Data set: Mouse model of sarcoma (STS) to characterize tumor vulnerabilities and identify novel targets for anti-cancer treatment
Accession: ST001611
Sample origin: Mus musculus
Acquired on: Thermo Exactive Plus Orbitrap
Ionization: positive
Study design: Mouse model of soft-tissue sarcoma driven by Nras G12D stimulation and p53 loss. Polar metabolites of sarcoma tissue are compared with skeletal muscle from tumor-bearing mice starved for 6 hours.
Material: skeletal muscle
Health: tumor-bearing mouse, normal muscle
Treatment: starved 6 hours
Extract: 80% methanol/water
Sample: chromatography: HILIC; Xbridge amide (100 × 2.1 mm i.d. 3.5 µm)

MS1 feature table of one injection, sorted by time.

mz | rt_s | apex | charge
99.055 | 401 | 2.2e4 | -
273.049 | 402 | 3.3e5 | 1
254.136 | 402 | 1.8e5 | 1
124.024 | 402 | 1.8e5 | -
227.079 | 402 | 1.7e5 | 1
736.576 | 402 | 1.5e5 | 1
245.077 | 402 | 1.2e5 | 1
85.029 | 402 | 1.2e5 | -
756.552 | 402 | 1.1e5 | 1
233.152 | 402 | 1.1e5 | -
120.085 | 402 | 8.7e4 | 1
104.058 | 402 | 8.0e4 | -
209.056 | 402 | 6.2e4 | -
122.087 | 402 | 4.5e4 | -
195.063 | 402 | 3.5e4 | -
166.098 | 402 | 3.0e4 | -
84.620 | 402 | 2.8e4 | -
84.285 | 402 | 2.5e4 | -
270.111 | 402 | 2.3e4 | -
267.059 | 403 | 5.1e5 | 1
169.134 | 403 | 2.6e5 | 1
211.144 | 403 | 1.1e5 | -
280.103 | 403 | 9.1e4 | -
286.115 | 403 | 7.9e4 | -
856.583 | 403 | 7.7e4 | 1
210.050 | 403 | 7.3e4 | -
798.542 | 403 | 6.3e4 | 1
243.053 | 403 | 5.4e4 | -
314.092 | 403 | 5.2e4 | -
274.274 | 403 | 5.0e4 | -
238.094 | 403 | 3.8e4 | -
772.528 | 403 | 3.7e4 | -
264.055 | 403 | 3.0e4 | -
296.145 | 403 | 2.9e4 | -
828.552 | 403 | 2.7e4 | 1
132.119 | 403 | 2.3e4 | -
144.139 | 403 | 2.2e4 | -
132.106 | 405 | 1.0e5 | -
283.033 | 405 | 7.6e4 | -
299.101 | 405 | 2.2e4 | -
87.100 | 407 | 5.4e5 | -
203.139 | 407 | 2.0e5 | 1
101.107 | 407 | 1.7e5 | -
166.096 | 407 | 4.4e4 | -
172.145 | 407 | 4.1e4 | -
198.185 | 407 | 3.7e4 | -
335.128 | 407 | 3.0e4 | -
225.121 | 407 | 2.9e4 | -
162.998 | 407 | 2.5e4 | -
151.097 | 407 | 2.4e4 | -
114.128 | 408 | 3.8e5 | 1
137.046 | 408 | 3.7e5 | -
247.094 | 408 | 3.4e5 | 1
298.097 | 408 | 1.5e5 | -
133.099 | 408 | 8.6e4 | -
141.102 | 408 | 7.3e4 | -
100.076 | 408 | 6.0e4 | -
288.076 | 408 | 2.5e4 | -
578.442 | 408 | 2.4e4 | -
99.531 | 408 | 2.2e4 | -
154.084 | 408 | 2.2e4 | -
239.149 | 408 | 2.1e4 | -
204.042 | 408 | 2.0e4 | -
124.087 | 410 | 1.7e5 | 1
140.038 | 410 | 1.3e5 | -
306.081 | 410 | 6.7e4 | -
132.092 | 410 | 2.0e4 | -
102.103 | 411 | 1.9e5 | -
284.099 | 411 | 1.1e5 | -
227.087 | 411 | 5.5e4 | -
322.055 | 411 | 4.9e4 | -
546.489 | 411 | 3.6e4 | 1
359.104 | 411 | 2.1e4 | -
175.058 | 412 | 1.9e5 | -
302.197 | 412 | 1.5e5 | 1
152.057 | 412 | 1.4e5 | -
166.073 | 412 | 1.1e5 | -
221.004 | 412 | 5.8e4 | -
199.022 | 412 | 3.8e4 | -
150.104 | 412 | 2.8e4 | -
200.085 | 414 | 9.0e4 | 1
177.040 | 414 | 2.4e4 | -
202.119 | 415 | 1.2e5 | 1
465.346 | 415 | 8.6e4 | -
160.046 | 415 | 5.7e4 | -
186.076 | 415 | 3.6e4 | -
189.087 | 415 | 2.7e4 | -
179.093 | 415 | 2.2e4 | -
183.113 | 416 | 5.5e4 | -
116.118 | 416 | 5.2e4 | -
72.081 | 416 | 4.8e4 | -
176.023 | 416 | 2.4e4 | -
194.139 | 416 | 2.2e4 | -
222.097 | 416 | 2.2e4 | -
106.086 | 416 | 2.0e4 | -
172.095 | 418 | 4.9e5 | 1
130.086 | 418 | 3.9e5 | 1
244.079 | 418 | 1.9e5 | 1
260.053 | 418 | 7.7e4 | -
219.134 | 418 | 6.8e4 | -
127.098 | 418 | 5.5e4 | -
138.055 | 418 | 3.5e4 | -
133.108 | 418 | 3.0e4 | -
165.051 | 419 | 5.2e5 | -
176.066 | 419 | 1.4e5 | -
152.047 | 419 | 1.3e5 | -
159.028 | 419 | 1.1e5 | -
150.108 | 419 | 8.0e4 | -
175.119 | 419 | 7.2e4 | -
162.076 | 419 | 7.0e4 | -
188.055 | 419 | 6.7e4 | -
248.081 | 419 | 6.4e4 | -
204.087 | 419 | 6.4e4 | -
214.093 | 419 | 5.7e4 | -
205.048 | 419 | 5.0e4 | -
232.103 | 419 | 4.9e4 | -
144.066 | 419 | 4.5e4 | -
154.044 | 419 | 4.0e4 | -
200.128 | 419 | 3.9e4 | -
318.059 | 419 | 3.4e4 | -
366.140 | 419 | 2.9e4 | -
359.125 | 419 | 2.8e4 | -
112.087 | 419 | 2.7e4 | -
432.238 | 419 | 2.7e4 | -
113.060 | 419 | 2.5e4 | -
150.121 | 419 | 2.4e4 | -
236.124 | 419 | 2.4e4 | -
252.102 | 419 | 2.3e4 | -
342.170 | 419 | 2.2e4 | -
192.040 | 419 | 2.2e4 | -
211.076 | 419 | 2.1e4 | -
227.070 | 419 | 2.1e4 | -
158.013 | 420 | 5.2e5 | 1
101.071 | 420 | 2.9e5 | -
184.064 | 420 | 2.8e5 | 1
116.986 | 420 | 2.3e5 | -
102.128 | 420 | 2.0e5 | -
230.070 | 420 | 1.7e5 | -
236.149 | 420 | 8.7e4 | -
155.043 | 420 | 7.0e4 | -
142.086 | 420 | 6.5e4 | -
116.107 | 420 | 6.4e4 | -
131.118 | 420 | 6.4e4 | -
133.061 | 420 | 6.3e4 | -
229.086 | 420 | 5.4e4 | -
175.002 | 420 | 5.2e4 | -
302.085 | 420 | 5.1e4 | -
137.059 | 420 | 5.1e4 | -
130.159 | 420 | 4.9e4 | -
99.092 | 420 | 4.7e4 | -
115.050 | 420 | 4.4e4 | -
148.097 | 420 | 4.2e4 | -
90.055 | 420 | 3.7e4 | -
206.046 | 420 | 3.5e4 | -
279.134 | 420 | 3.4e4 | -
103.032 | 420 | 2.8e4 | -
319.154 | 420 | 2.7e4 | -
119.019 | 420 | 2.4e4 | -
271.097 | 420 | 2.4e4 | -
134.996 | 420 | 2.3e4 | -
128.082 | 420 | 2.1e4 | -
98.071 | 420 | 2.1e4 | -
301.144 | 420 | 2.1e4 | -
150.078 | 420 | 2.1e4 | -
262.069 | 422 | 4.7e5 | 1
195.121 | 422 | 7.6e4 | -
132.109 | 422 | 6.5e4 | -
262.091 | 422 | 6.2e4 | -
278.065 | 422 | 4.3e4 | -
469.201 | 422 | 4.3e4 | -
251.075 | 422 | 4.2e4 | -
267.049 | 422 | 3.3e4 | -
146.093 | 422 | 3.0e4 | -
657.235 | 422 | 2.7e4 | -
212.103 | 422 | 2.2e4 | -
206.103 | 423 | 1.5e5 | -
376.223 | 423 | 3.0e4 | -
221.092 | 423 | 2.6e4 | -
588.110 | 423 | 2.2e4 | -
230.139 | 424 | 2.7e5 | 1
143.036 | 424 | 1.2e5 | -
363.174 | 424 | 1.0e5 | -
170.048 | 424 | 7.9e4 | -
157.975 | 424 | 3.7e4 | -
317.165 | 424 | 2.6e4 | -
238.100 | 424 | 2.5e4 | -
247.058 | 426 | 3.6e5 | -
158.129 | 426 | 1.8e5 | -
125.025 | 426 | 1.2e5 | -
98.984 | 426 | 1.2e5 | -
102.103 | 426 | 1.1e5 | -
85.028 | 426 | 9.5e4 | -
240.121 | 426 | 9.1e4 | -
194.022 | 426 | 8.1e4 | -
240.109 | 426 | 7.1e4 | -
229.144 | 426 | 5.5e4 | -
505.307 | 426 | 5.2e4 | -
308.154 | 426 | 5.0e4 | -
269.040 | 426 | 3.9e4 | -
172.040 | 426 | 3.9e4 | -
258.145 | 426 | 3.0e4 | -
158.997 | 426 | 2.8e4 | -
176.140 | 426 | 2.8e4 | -
123.040 | 426 | 2.7e4 | -
184.046 | 426 | 2.5e4 | -
90.091 | 426 | 2.4e4 | -
311.197 | 426 | 2.4e4 | -
273.121 | 427 | 4.0e5 | 1
335.218 | 427 | 3.2e5 | 1
261.181 | 427 | 1.8e5 | -
283.163 | 427 | 1.6e5 | -
216.054 | 427 | 1.3e5 | -
102.055 | 427 | 1.3e5 | -
87.026 | 427 | 7.0e4 | -
232.049 | 427 | 6.7e4 | -
200.077 | 427 | 6.2e4 | -
229.032 | 427 | 6.0e4 | -
74.060 | 427 | 5.4e4 | -
213.054 | 427 | 4.6e4 | -
173.021 | 427 | 3.6e4 | -
177.135 | 427 | 3.5e4 | -
206.016 | 427 | 3.3e4 | -
169.036 | 427 | 3.0e4 | -
159.065 | 427 | 3.0e4 | -
188.005 | 427 | 2.7e4 | -
337.056 | 427 | 2.5e4 | -
118.092 | 428 | 3.3e5 | 1
118.078 | 428 | 1.5e5 | -
118.073 | 428 | 1.3e5 | -
118.097 | 428 | 1.3e5 | -
248.027 | 428 | 9.9e4 | -
344.089 | 428 | 8.9e4 | -
82.998 | 428 | 6.2e4 | -
180.979 | 428 | 6.2e4 | -
247.177 | 428 | 5.3e4 | -
151.058 | 428 | 5.2e4 | -
82.014 | 428 | 4.6e4 | -
97.991 | 428 | 4.2e4 | -
223.108 | 428 | 4.0e4 | -
200.140 | 428 | 3.7e4 | -
182.058 | 428 | 3.3e4 | -
118.090 | 430 | 3.6e5 | -
181.029 | 430 | 2.7e5 | -
74.097 | 430 | 2.7e5 | -
203.053 | 430 | 2.3e5 | -
274.092 | 430 | 1.8e5 | -
101.008 | 430 | 8.5e4 | -
166.052 | 430 | 7.9e4 | -
155.974 | 430 | 5.8e4 | -
97.028 | 430 | 4.6e4 | -
244.177 | 430 | 4.3e4 | -
85.065 | 430 | 2.3e4 | -
183.062 | 430 | 2.3e4 | -
239.102 | 430 | 2.1e4 | -
322.107 | 431 | 3.7e5 | 1
166.108 | 431 | 3.5e5 | -
246.134 | 431 | 1.5e5 | -
146.165 | 431 | 8.0e4 | -
178.123 | 431 | 3.8e4 | -
269.113 | 431 | 3.3e4 | -
198.043 | 431 | 3.0e4 | -
229.155 | 432 | 2.2e5 | 1
181.980 | 432 | 1.7e5 | -
136.022 | 432 | 1.1e5 | -
84.044 | 432 | 9.4e4 | -
141.139 | 432 | 9.3e4 | -
223.006 | 432 | 8.7e4 | -
104.071 | 432 | 5.9e4 | -
398.021 | 433 | 4.1e5 | -
160.076 | 433 | 3.1e5 | -
582.547 | 433 | 2.4e5 | -
170.040 | 433 | 2.1e5 | -
387.537 | 433 | 1.8e5 | -
457.533 | 433 | 1.5e5 | -
293.058 | 433 | 1.4e5 | -
130.050 | 433 | 1.3e5 | -
220.082 | 433 | 1.0e5 | -
707.562 | 433 | 1.0e5 | 1
275.073 | 433 | 9.2e4 | -
186.113 | 433 | 9.1e4 | -
523.049 | 434 | 4.8e5 | 1
447.347 | 434 | 3.2e5 | 1
163.978 | 434 | 3.1e5 | -
273.019 | 434 | 2.6e5 | -
255.028 | 434 | 2.3e5 | -
520.040 | 434 | 1.7e5 | -
643.108 | 434 | 1.4e5 | -
637.572 | 434 | 1.2e5 | -
118.069 | 434 | 6.3e4 | -
583.048 | 434 | 5.1e4 | -
773.077 | 435 | 5.5e5 | 1
822.617 | 435 | 4.4e5 | 2
885.125 | 435 | 3.4e5 | 2
564.075 | 435 | 3.0e5 | -
158.154 | 435 | 2.4e5 | -
393.078 | 435 | 2.1e5 | -
97.345 | 435 | 2.0e5 | -
83.454 | 435 | 1.9e5 | -
509.580 | 435 | 1.9e5 | -
831.629 | 435 | 1.8e5 | -
572.087 | 435 | 1.6e5 | -
255.037 | 435 | 1.4e5 | -
763.082 | 435 | 1.2e5 | -
109.010 | 435 | 1.1e5 | -
705.614 | 435 | 7.2e4 | -
893.137 | 435 | 7.1e4 | -
156.519 | 435 | 6.8e4 | -
414.566 | 435 | 6.7e4 | -
507.140 | 435 | 5.5e4 | -
97.343 | 435 | 5.5e4 | -
831.131 | 435 | 5.2e4 | -
260.161 | 435 | 4.4e4 | -
80.964 | 437 | 4.5e5 | -
147.044 | 437 | 4.3e5 | -
91.054 | 437 | 3.5e5 | -
635.095 | 437 | 3.4e5 | 1
505.058 | 437 | 3.3e5 | -
388.035 | 437 | 2.6e5 | -
396.023 | 437 | 2.5e5 | -
830.629 | 437 | 2.1e5 | -
95.049 | 437 | 2.0e5 | -
130.022 | 437 | 2.0e5 | -
699.576 | 437 | 1.9e5 | 1
574.560 | 437 | 1.8e5 | -
824.594 | 437 | 1.7e5 | -
129.014 | 437 | 1.5e5 | -
150.000 | 437 | 1.4e5 | -
130.017 | 437 | 1.3e5 | -
90.400 | 437 | 6.2e4 | -
400.029 | 437 | 5.4e4 | -
96.996 | 437 | 5.1e4 | -
833.577 | 437 | 5.0e4 | -
119.049 | 438 | 5.5e5 | -
307.096 | 438 | 3.5e5 | -
557.126 | 438 | 2.1e5 | -
332.518 | 438 | 1.7e5 | -
501.567 | 438 | 1.6e5 | -
638.068 | 438 | 1.5e5 | -
637.071 | 438 | 1.5e5 | -
333.515 | 438 | 3.8e4 | -
125.975 | 439 | 5.0e5 | -
108.996 | 439 | 1.7e5 | -
747.128 | 439 | 1.5e5 | -
645.055 | 439 | 9.9e4 | -
583.546 | 439 | 9.2e4 | -
276.101 | 439 | 4.7e4 | -
387.036 | 440 | 5.2e5 | -
288.984 | 440 | 4.6e5 | -
148.097 | 440 | 3.9e5 | -
241.204 | 440 | 3.1e5 | 2
618.145 | 440 | 2.7e5 | -
273.006 | 440 | 2.3e5 | -
743.160 | 440 | 2.2e5 | -
342.239 | 440 | 1.7e5 | -
400.018 | 440 | 1.2e5 | -
330.010 | 440 | 1.1e5 | -
306.995 | 440 | 1.0e5 | -
539.022 | 440 | 9.3e4 | -
189.124 | 440 | 8.8e4 | -
283.140 | 440 | 8.7e4 | -
682.139 | 440 | 8.0e4 | -
163.969 | 441 | 5.4e5 | -
247.058 | 441 | 4.8e5 | -
491.115 | 441 | 1.7e5 | -
141.066 | 441 | 1.6e5 | -
141.139 | 441 | 1.3e5 | -
170.071 | 441 | 1.0e5 | -
71.067 | 441 | 7.6e4 | -
241.086 | 442 | 4.0e5 | -
216.055 | 442 | 1.3e5 | -
84.081 | 443 | 5.1e5 | -
127.098 | 443 | 3.7e5 | -
274.092 | 443 | 2.8e5 | -
286.114 | 443 | 1.4e5 | -
88.087 | 443 | 9.2e4 | -
206.048 | 443 | 7.2e4 | -
125.028 | 443 | 6.4e4 | -
214.039 | 445 | 4.5e5 | -
167.032 | 445 | 2.2e5 | -
242.079 | 445 | 1.9e5 | -
302.091 | 445 | 1.8e5 | -
198.062 | 445 | 1.6e5 | -
100.112 | 445 | 1.3e5 | -
231.134 | 445 | 9.9e4 | -
321.202 | 445 | 9.3e4 | -
203.737 | 445 | 6.3e4 | -
157.975 | 445 | 5.0e4 | -
201.016 | 445 | 5.0e4 | -
204.154 | 446 | 2.7e5 | -
116.075 | 446 | 2.2e5 | -
82.998 | 446 | 1.5e5 | -
101.008 | 446 | 1.0e5 | -
180.979 | 446 | 7.5e4 | -
200.023 | 446 | 5.7e4 | -
197.059 | 446 | 5.6e4 | -
453.070 | 446 | 4.9e4 | -
180.087 | 447 | 3.0e5 | -
344.032 | 447 | 1.7e5 | -
82.537 | 447 | 7.9e4 | -
295.129 | 447 | 2.2e4 | -
